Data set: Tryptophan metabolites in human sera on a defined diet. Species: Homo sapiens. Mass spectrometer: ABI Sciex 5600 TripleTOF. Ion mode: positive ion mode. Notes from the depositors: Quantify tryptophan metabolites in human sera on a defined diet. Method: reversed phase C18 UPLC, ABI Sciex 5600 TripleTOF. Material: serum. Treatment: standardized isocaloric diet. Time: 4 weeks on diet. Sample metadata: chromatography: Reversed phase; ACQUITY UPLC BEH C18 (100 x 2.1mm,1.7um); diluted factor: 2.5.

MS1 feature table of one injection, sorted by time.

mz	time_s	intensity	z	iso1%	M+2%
209.957	504	9.6e1	-	-	-
142.979	504	9.5e1	-	-	-
171.097	504	9.3e1	-	-	-
132.015	504	9.2e1	-	-	-
144.114	504	9.0e1	-	-	-
143.048	504	8.5e1	-	-	-
141.104	504	8.5e1	-	-	-
444.367	504	8.5e1	-	-	-
135.958	504	8.3e1	-	-	-
157.099	504	7.8e1	-	-	-
111.053	504	7.5e1	-	-	-
123.109	504	7.4e1	-	-	-
154.982	504	6.6e1	-	-	-
107.959	504	6.5e1	-	-	-
116.985	504	5.7e1	-	-	-
194.135	506	5.8e2	-	-	-
53.017	506	2.8e2	-	-	-
263.157	506	9.6e1	-	-	-
110.969	506	8.9e1	-	-	-
223.155	506	7.9e1	-	-	-
113.044	506	6.6e1	-	-	-
68.998	506	6.5e1	-	-	-
82.019	506	5.1e1	-	-	-
211.115	511	4.0e2	-	-	-
251.152	511	2.6e2	-	-	-
115.086	511	1.0e2	-	-	-
125.070	513	4.6e2	-	-	-
405.255	513	2.4e2	-	-	-
270.308	513	1.3e2	-	-	-
97.072	513	1.3e2	-	-	-
273.198	515	4.9e2	1	28	-
234.012	515	1.8e2	-	-	-
257.162	515	9.0e1	-	-	-
130.077	518	5.6e2	-	-	-
143.119	520	4.7e2	-	-	-
193.141	520	4.2e2	-	-	-
83.092	520	3.4e2	-	-	-
302.106	520	1.9e2	-	-	-
83.055	520	7.6e1	-	-	-
214.202	520	6.8e1	-	-	-
195.158	522	5.8e2	-	-	-
113.973	522	4.7e2	-	-	-
352.351	522	4.4e2	-	-	-
308.217	522	4.3e2	-	-	-
239.152	522	3.9e2	-	-	-
223.120	522	3.2e2	-	-	-
249.137	522	3.1e2	-	-	-
110.069	522	2.5e2	-	-	-
129.065	522	2.0e2	-	-	-
283.190	522	2.0e2	-	-	-
279.187	522	1.7e2	-	-	-
186.168	522	1.6e2	-	-	-
181.102	522	1.5e2	-	-	-
144.079	522	8.9e1	-	-	-
102.021	522	8.2e1	-	-	-
159.129	522	7.5e1	-	-	-
155.121	525	4.6e2	-	-	-
149.107	525	2.3e2	-	-	-
163.127	525	2.0e2	-	-	-
56.015	525	7.4e1	-	-	-
101.067	525	5.4e1	-	-	-
107.094	527	6.3e2	-	-	-
135.092	527	6.0e2	-	-	-
295.184	527	6.0e2	-	-	-
391.331	527	5.7e2	-	-	-
253.168	527	5.5e2	-	-	-
189.131	527	4.8e2	-	-	-
143.067	527	4.2e2	-	-	-
272.171	527	3.6e2	-	-	-
325.198	527	2.6e2	-	-	-
111.089	527	2.5e2	-	-	-
293.246	527	2.5e2	-	-	-
79.060	527	2.1e2	-	-	-
93.077	527	2.1e2	-	-	-
250.167	527	1.9e2	-	-	-
125.998	527	1.6e2	-	-	-
150.142	527	1.4e2	-	-	-
143.096	527	1.1e2	-	-	-
117.079	527	7.8e1	-	-	-
80.055	529	6.0e2	-	-	-
281.166	529	5.4e1	-	-	-
145.943	531	6.3e2	-	-	-
115.974	531	5.9e2	-	-	-
219.197	531	5.9e2	-	-	-
369.396	531	5.7e2	-	-	-
279.126	531	5.0e2	-	-	-
145.965	531	4.8e2	-	-	-
186.974	531	4.8e2	-	-	-
199.115	531	4.2e2	-	-	-
170.134	531	3.9e2	-	-	-
375.277	531	3.9e2	-	-	-
235.193	531	3.8e2	-	-	-
126.972	531	3.6e2	-	-	-
101.971	531	3.5e2	-	-	-
236.192	531	3.4e2	-	-	-
130.061	531	3.4e2	-	-	-
234.117	531	3.0e2	-	-	-
104.017	531	3.0e2	-	-	-
203.073	531	2.8e2	-	-	-
181.140	531	2.7e2	-	-	-
132.076	531	2.6e2	-	-	-
90.513	531	2.4e2	-	-	-
140.000	531	1.8e2	-	-	-
129.080	531	1.7e2	-	-	-
127.087	531	1.7e2	-	-	-
116.081	531	1.1e2	-	-	-
107.958	531	1.0e2	-	-	-
172.150	536	5.2e2	-	-	-
169.140	536	1.2e2	-	-	-
296.182	536	1.0e2	-	-	-
123.111	536	5.6e1	-	-	-
113.115	536	5.3e1	-	-	-
91.512	536	4.9e1	-	-	-
303.916	536	4.2e1	-	-	-
419.311	538	2.6e2	-	-	-
213.134	538	1.4e2	-	-	-
151.125	538	1.3e2	-	-	-
184.903	538	9.3e1	-	-	-
207.159	538	7.4e1	-	-	-
254.173	538	6.9e1	-	-	-
239.262	538	6.4e1	-	-	-
118.947	538	4.7e1	-	-	-
139.124	541	4.4e2	-	-	-
151.089	541	1.1e2	-	-	-
218.134	541	8.5e1	-	-	-
74.065	541	6.5e1	-	-	-
135.056	541	4.9e1	-	-	-
85.071	543	4.2e2	-	-	-
81.075	543	2.8e2	-	-	-
137.144	543	2.5e2	-	-	-
123.127	543	1.8e2	-	-	-
141.104	543	1.1e2	-	-	-
97.072	543	8.6e1	-	-	-
137.108	543	8.5e1	-	-	-
143.047	543	6.5e1	-	-	-
79.005	543	4.2e1	-	-	-
95.093	545	4.9e2	-	-	-
195.120	545	3.1e2	-	-	-
245.248	545	2.5e2	-	-	-
299.115	545	1.9e2	-	-	-
213.171	545	1.8e2	-	-	-
105.078	545	1.6e2	-	-	-
135.129	545	9.1e1	-	-	-
86.067	545	6.3e1	-	-	-
214.203	545	5.3e1	-	-	-
463.342	547	4.2e2	-	-	-
220.134	547	3.9e2	-	-	-
100.965	547	3.5e2	-	-	-
97.961	547	3.0e2	-	-	-
263.154	547	2.6e2	-	-	-
313.180	547	2.2e2	-	-	-
441.358	547	2.0e2	-	-	-
249.176	547	1.7e2	-	-	-
109.074	547	1.7e2	-	-	-
186.002	547	1.6e2	-	-	-
99.088	547	1.6e2	-	-	-
371.357	547	1.4e2	-	-	-
127.970	547	1.2e2	-	-	-
163.130	547	1.1e2	-	-	-
175.994	547	1.1e2	-	-	-
381.320	547	9.3e1	-	-	-
111.974	547	9.0e1	-	-	-
252.130	547	8.4e1	-	-	-
171.095	547	8.3e1	-	-	-
167.933	547	8.2e1	-	-	-
167.124	547	8.2e1	-	-	-
140.001	547	7.5e1	-	-	-
302.174	550	9.0e1	-	-	-
86.102	550	5.1e1	-	-	-
100.940	550	4.5e1	-	-	-
119.096	552	2.9e2	-	-	-
112.084	552	7.2e1	-	-	-
359.246	554	1.9e2	-	-	-
379.301	557	6.6e2	-	-	-
267.152	557	2.1e2	-	-	-
233.140	557	1.6e2	-	-	-
251.192	557	1.0e2	-	-	-
209.101	557	9.9e1	-	-	-
274.119	557	9.3e1	-	-	-
315.172	557	8.1e1	-	-	-
143.094	557	7.6e1	-	-	-
156.119	557	5.7e1	-	-	-
265.133	557	5.0e1	-	-	-
116.080	557	4.1e1	-	-	-
195.157	559	5.4e2	-	-	-
255.188	559	4.5e2	-	-	-
281.166	559	2.8e2	-	-	-
159.131	559	2.4e2	-	-	-
305.191	559	1.2e2	-	-	-
123.065	559	1.1e2	-	-	-
234.006	559	8.4e1	-	-	-
128.082	559	7.0e1	-	-	-
178.145	561	1.1e2	-	-	-
87.050	564	3.6e2	-	-	-
183.120	564	3.2e2	-	-	-
261.159	564	1.4e2	-	-	-
213.135	564	1.4e2	-	-	-
340.306	564	9.8e1	-	-	-
171.014	564	9.5e1	-	-	-
129.103	564	5.5e1	-	-	-
271.236	566	5.1e2	-	-	-
315.213	566	4.5e2	-	-	-
135.092	566	3.5e2	-	-	-
241.167	566	2.9e2	-	-	-
350.272	566	2.3e2	-	-	-
234.118	566	1.6e2	-	-	-
181.103	566	1.1e2	-	-	-
165.106	566	1.0e2	-	-	-
126.066	566	1.0e2	-	-	-
123.110	566	8.7e1	-	-	-
367.339	566	8.1e1	-	-	-
351.346	566	7.1e1	-	-	-
207.122	566	6.1e1	-	-	-
127.088	566	5.7e1	-	-	-
485.389	566	5.6e1	-	-	-
137.145	566	5.5e1	-	-	-
274.213	568	1.9e2	-	-	-
221.103	568	1.7e2	-	-	-
226.204	568	1.6e2	-	-	-
167.086	568	1.0e2	-	-	-
284.217	568	9.8e1	-	-	-
150.142	568	9.4e1	-	-	-
138.992	568	8.7e1	-	-	-
143.120	568	7.0e1	-	-	-
311.183	568	6.8e1	-	-	-
291.190	568	6.6e1	-	-	-
239.151	568	6.2e1	-	-	-
279.153	568	6.2e1	-	-	-
90.952	568	5.6e1	-	-	-
303.175	570	3.2e2	-	-	-
277.172	570	1.4e2	-	-	-
130.098	570	1.0e2	-	-	-
257.163	570	9.3e1	-	-	-
137.075	570	8.2e1	-	-	-
115.950	570	7.6e1	-	-	-
166.102	570	7.5e1	-	-	-
154.064	570	7.2e1	-	-	-
108.970	570	4.8e1	-	-	-
236.188	573	4.9e2	-	-	-
252.223	573	3.5e2	-	-	-
352.285	573	2.8e2	1	37	-
310.231	573	2.5e2	-	-	-
214.203	573	2.4e2	-	-	-
255.184	573	2.1e2	-	-	-
173.132	573	1.6e2	-	-	-
348.254	573	6.6e1	-	-	-
309.200	573	6.6e1	-	-	-
174.130	573	6.0e1	-	-	-
82.020	573	4.1e1	-	-	-
393.319	575	4.7e2	-	-	-
371.331	575	3.4e2	-	-	-
199.189	575	3.1e2	-	-	-
253.169	575	2.6e2	-	-	-
251.152	575	1.6e2	-	-	-
295.182	575	1.5e2	-	-	-
233.177	575	1.1e2	-	-	-
258.125	575	8.2e1	-	-	-
225.171	580	6.7e2	-	-	-
111.090	580	2.7e2	-	-	-
207.159	580	2.4e2	-	-	-
143.047	580	5.0e1	-	-	-
302.172	582	5.6e2	-	-	-
59.053	582	5.1e1	-	-	-
341.231	584	4.5e2	-	-	-
230.170	584	4.4e2	-	-	-
302.176	584	4.0e2	-	-	-
195.932	584	3.7e2	-	-	-
265.168	584	3.5e2	-	-	-
263.152	584	3.5e2	-	-	-
97.973	584	3.4e2	-	-	-
208.965	584	3.1e2	-	-	-
114.981	584	3.1e2	-	-	-
371.357	584	2.8e2	-	-	-
156.981	584	2.8e2	-	-	-
186.142	584	2.6e2	-	-	-
235.155	584	2.6e2	-	-	-
145.968	584	2.4e2	-	-	-
171.097	584	2.2e2	-	-	-
249.138	584	2.1e2	-	-	-
227.152	584	2.0e2	-	-	-
241.172	584	2.0e2	-	-	-
141.002	584	2.0e2	-	-	-
241.132	584	1.9e2	-	-	-
99.976	584	1.8e2	-	-	-
121.112	584	1.8e2	-	-	-
139.088	584	1.8e2	-	-	-
101.971	584	1.7e2	-	-	-
127.050	584	1.6e2	-	-	-
211.154	584	1.5e2	-	-	-
169.103	584	1.5e2	-	-	-
123.091	584	1.4e2	-	-	-
311.181	584	1.4e2	-	-	-
277.170	584	1.3e2	-	-	-
310.270	584	1.2e2	-	-	-
131.979	584	1.2e2	-	-	-
188.076	584	1.2e2	-	-	-
149.074	584	1.1e2	-	-	-
94.072	584	8.8e1	-	-	-
103.965	584	8.1e1	-	-	-
271.147	584	7.4e1	-	-	-
126.972	587	2.9e2	-	-	-
213.132	587	2.1e2	-	-	-
191.124	589	1.7e2	-	-	-
343.189	591	3.1e2	-	-	-
289.222	591	2.5e2	-	-	-
389.295	591	2.4e2	-	-	-
310.196	591	1.9e2	-	-	-
247.157	591	1.6e2	-	-	-
165.106	591	1.2e2	-	-	-
184.903	591	6.2e1	-	-	-
86.066	591	5.0e1	-	-	-
369.230	593	6.2e2	-	-	-
413.226	593	4.8e2	-	-	-
373.228	593	4.0e2	-	-	-
281.169	593	2.3e2	-	-	-
353.357	593	1.8e2	-	-	-
327.116	593	1.4e2	-	-	-
253.131	593	1.2e2	-	-	-
237.191	593	1.2e2	-	-	-
207.122	593	1.2e2	-	-	-
224.187	593	1.1e2	-	-	-
218.130	593	7.1e1	-	-	-
218.950	593	6.4e1	-	-	-
122.107	598	6.6e2	-	-	-
115.974	598	5.1e2	-	-	-
331.246	598	5.0e2	-	-	-
241.101	598	4.8e2	-	-	-
107.094	598	4.8e2	-	-	-
205.107	598	4.0e2	-	-	-
226.203	598	3.9e2	-	-	-
171.117	598	3.8e2	-	-	-
309.260	598	3.7e2	-	-	-
139.124	598	3.3e2	-	-	-
108.090	598	3.2e2	-	-	-
173.095	598	3.2e2	-	-	-
255.183	598	3.1e2	-	-	-
251.156	598	3.1e2	-	-	-
114.101	598	2.9e2	-	-	-
163.090	598	2.8e2	-	-	-
267.189	598	2.8e2	-	-	-
332.250	598	2.6e2	-	-	-
371.144	598	2.5e2	-	-	-
349.233	598	2.4e2	-	-	-
138.989	598	2.0e2	-	-	-
129.081	598	2.0e2	-	-	-
93.077	598	1.9e2	-	-	-
235.122	598	1.9e2	-	-	-
297.203	598	1.8e2	-	-	-
295.185	598	1.8e2	-	-	-
183.094	598	1.7e2	-	-	-
351.344	598	1.7e2	-	-	-
209.135	598	1.7e2	-	-	-
191.127	598	1.7e2	-	-	-
94.972	598	1.7e2	-	-	-
199.114	598	1.7e2	-	-	-
228.220	598	1.6e2	-	-	-
133.940	598	1.5e2	-	-	-
128.981	598	1.5e2	-	-	-
239.262	598	1.4e2	-	-	-
209.103	598	1.4e2	-	-	-
170.135	598	1.4e2	-	-	-
155.098	598	1.3e2	-	-	-
125.997	598	1.3e2	-	-	-
212.185	598	1.3e2	-	-	-
179.159	598	1.2e2	-	-	-
325.195	598	1.2e2	-	-	-
137.109	598	1.1e2	-	-	-
221.176	598	1.1e2	-	-	-
87.948	598	1.1e2	-	-	-
109.074	598	9.0e1	-	-	-
291.189	598	8.2e1	-	-	-
85.947	598	8.1e1	-	-	-
217.180	598	7.9e1	-	-	-
83.944	598	7.9e1	-	-	-
144.115	598	7.7e1	-	-	-
144.010	598	7.7e1	-	-	-
180.120	598	7.2e1	-	-	-
275.192	598	7.1e1	-	-	-
163.126	600	1.6e2	-	-	-
210.131	600	1.2e2	-	-	-
237.173	600	1.2e2	-	-	-
123.066	600	1.1e2	-	-	-
193.105	600	8.0e1	-	-	-
110.969	600	6.1e1	-	-	-
179.088	600	5.5e1	-	-	-
135.129	603	6.0e2	-	-	-
181.140	603	2.9e2	-	-	-
261.136	603	1.9e2	-	-	-
267.150	603	1.5e2	-	-	-
143.120	603	9.8e1	-	-	-
182.980	603	9.6e1	-	-	-
177.145	603	8.0e1	-	-	-
255.237	605	6.9e1	-	-	-
353.319	610	6.6e2	-	-	-
157.100	610	1.7e2	-	-	-
253.205	610	1.2e2	-	-	-
145.062	610	7.0e1	-	-	-
109.110	612	3.6e2	-	-	-
270.199	612	2.2e2	-	-	-
72.942	612	1.7e2	-	-	-
